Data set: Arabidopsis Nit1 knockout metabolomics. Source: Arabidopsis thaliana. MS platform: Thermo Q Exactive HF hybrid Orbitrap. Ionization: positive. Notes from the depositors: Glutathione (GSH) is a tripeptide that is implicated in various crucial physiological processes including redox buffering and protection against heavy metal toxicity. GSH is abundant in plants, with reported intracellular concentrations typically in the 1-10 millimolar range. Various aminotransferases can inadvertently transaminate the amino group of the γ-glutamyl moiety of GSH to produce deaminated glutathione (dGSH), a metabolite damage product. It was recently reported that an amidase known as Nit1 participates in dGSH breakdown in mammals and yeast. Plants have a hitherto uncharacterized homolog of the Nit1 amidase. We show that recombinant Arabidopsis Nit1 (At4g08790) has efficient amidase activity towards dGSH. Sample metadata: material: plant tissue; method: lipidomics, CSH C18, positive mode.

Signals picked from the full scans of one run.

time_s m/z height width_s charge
330 302.1446 4.0e5 2 -
330 214.0803 1.0e6 3 -
331 556.5306 2.1e6 3 1
331 790.6147 6.0e5 3 -
331 413.2669 4.6e5 3 -
331 919.5589 4.0e5 3 -
331 308.2076 3.5e5 6 -
331 146.0636 3.2e5 7 -
331 601.5191 6.1e5 3 -
331 620.5335 4.3e5 3 -
331 877.5471 3.8e5 3 1
331 692.5236 3.2e5 5 -
332 826.6406 5.4e5 3 -
332 142.0041 3.6e5 2 -
332 214.0324 3.5e5 3 -
333 594.5102 1.1e6 4 1
333 619.5302 6.9e5 3 -
333 906.5164 4.8e5 4 -
333 629.2262 3.8e5 3 -
333 194.1214 3.3e5 3 -
333 552.4332 3.5e6 4 1
333 929.5043 2.2e6 4 1
333 885.5542 1.8e6 5 -
333 840.6567 9.9e5 3 1
333 478.3899 7.0e5 8 -
333 658.5407 6.6e5 2 1
333 209.0811 6.4e5 10 -
333 772.7180 6.3e5 3 1
333 123.6390 6.2e5 3 -
333 226.8766 5.4e5 4 2
333 764.5307 5.2e5 4 -
333 994.6288 4.7e5 3 -
333 123.6419 4.5e5 3 -
333 191.0706 4.3e5 3 -
333 551.4257 4.1e5 4 -
333 227.1272 4.0e5 4 -
333 583.4155 3.6e5 7 1
333 367.2679 3.6e5 6 -
333 226.8837 3.5e5 4 -
333 769.4884 3.4e5 3 -
333 935.5516 3.3e5 2 1
333 569.4357 3.3e5 4 1
333 810.6259 1.1e6 2 1
333 723.5221 3.8e5 3 -
333 769.5815 3.2e5 3 -
333 724.5248 3.1e5 2 -
334 606.5094 3.6e5 3 -
335 876.5720 6.5e5 4 1
335 806.0767 3.9e5 2 -
335 746.5709 3.6e5 3 -
335 196.6527 2.8e6 3 2
335 196.8976 2.0e6 3 -
335 196.9035 1.2e6 3 -
335 824.5568 8.3e5 3 1
335 780.5560 5.1e5 4 1
335 792.7156 4.0e5 3 -
335 830.6379 3.3e5 3 -
336 809.0849 2.1e6 3 1
336 797.5918 2.1e6 3 2
336 184.0736 5.6e5 3 -
336 1190.8909 5.3e5 2 2
336 799.0951 4.1e5 2 -
336 962.6786 3.8e6 3 1
336 816.5759 1.9e6 5 1
336 214.1476 4.0e5 16 -
336 160.0230 5.8e5 11 -
336 732.5555 3.9e5 3 -
336 341.3058 3.4e5 6 -
337 967.6344 3.9e6 3 1
337 740.5201 2.0e6 4 1
337 902.6491 1.8e6 3 1
337 131.1626 1.5e6 7 -
337 866.5424 4.1e5 6 -
337 203.1508 3.1e5 4 -
339 762.5032 5.2e5 4 1
339 999.2906 4.7e5 3 1
339 324.2174 3.5e6 15 1
339 834.5997 3.5e6 3 1
339 610.1848 1.5e6 3 1
339 302.1450 8.3e5 8 -
339 436.3426 7.8e5 14 1
339 826.6403 6.4e5 3 -
339 819.5389 4.9e5 3 1
339 998.2913 3.5e5 3 -
339 838.5586 3.4e5 4 -
339 924.6308 3.3e5 3 -
340 800.6565 1.2e6 4 1
340 619.5303 9.8e5 3 1
340 582.5100 5.3e5 3 1
340 611.5561 5.2e5 4 1
340 889.5112 4.0e5 3 -
340 414.3732 5.2e5 3 1
340 587.4655 3.9e5 3 1
340 301.1414 4.0e6 8 -
340 413.2668 1.1e6 14 1
340 629.5666 4.0e5 3 1
340 805.6115 3.5e5 5 1
341 883.5391 7.5e5 3 1
341 552.4328 4.3e5 5 1
341 656.5832 3.3e5 4 1
